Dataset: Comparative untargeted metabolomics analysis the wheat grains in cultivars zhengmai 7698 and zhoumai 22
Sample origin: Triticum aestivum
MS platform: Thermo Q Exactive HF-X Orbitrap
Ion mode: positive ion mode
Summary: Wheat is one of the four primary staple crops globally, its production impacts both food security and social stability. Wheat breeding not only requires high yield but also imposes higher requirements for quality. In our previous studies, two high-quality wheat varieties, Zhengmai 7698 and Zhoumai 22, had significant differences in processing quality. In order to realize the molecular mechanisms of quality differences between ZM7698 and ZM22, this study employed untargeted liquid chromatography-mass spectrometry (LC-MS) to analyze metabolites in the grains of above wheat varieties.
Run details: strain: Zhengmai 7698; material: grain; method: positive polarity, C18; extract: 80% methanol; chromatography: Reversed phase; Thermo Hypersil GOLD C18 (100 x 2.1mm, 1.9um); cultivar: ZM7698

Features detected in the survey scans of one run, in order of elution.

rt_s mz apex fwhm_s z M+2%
638 785.4909 8.1e6 7 - -
638 597.4324 4.3e6 3 - -
638 679.5176 4.0e6 2 - -
638 551.5031 3.9e6 11 - -
638 780.6384 3.6e6 3 - -
639 256.2635 2.1e7 5 1 -
639 685.5351 1.1e7 3 1 -
639 629.4749 2.0e7 13 1 -
639 184.0735 1.2e7 13 - -
639 793.6679 9.1e6 5 1 -
639 533.2369 6.5e6 6 - -
639 907.6996 3.7e6 26 - -
640 376.3413 1.6e7 6 - -
640 714.5060 1.3e7 9 1 -
640 403.2783 1.2e7 7 - -
640 716.5216 1.1e7 23 - -
640 629.5108 8.9e6 8 1 -
640 439.3181 6.0e6 6 - -
640 751.6053 3.4e6 3 - -
640 732.5534 2.5e7 17 1 -
640 378.2895 1.8e7 4 2 -
640 770.5691 1.7e7 9 1 -
640 299.2940 1.6e7 5 1 -
640 371.3165 1.5e7 10 - -
640 355.2511 7.1e6 6 - -
640 801.5771 5.8e6 4 - -
640 249.2579 5.0e6 5 - -
640 751.5678 3.7e6 7 - -
640 571.2195 3.4e6 5 - -
641 267.2683 2.4e7 6 1 -
641 665.4963 1.6e7 10 - -
641 397.2723 1.5e7 6 1 -
641 557.4433 1.0e7 4 2 -
641 593.5967 7.4e6 5 - -
641 221.5998 6.5e6 7 - -
641 671.4850 6.4e6 8 1 -
641 686.4685 4.7e6 8 - -
641 226.9578 3.4e6 5 - -
641 427.2894 1.1e7 5 1 -
641 517.2725 1.0e7 8 - -
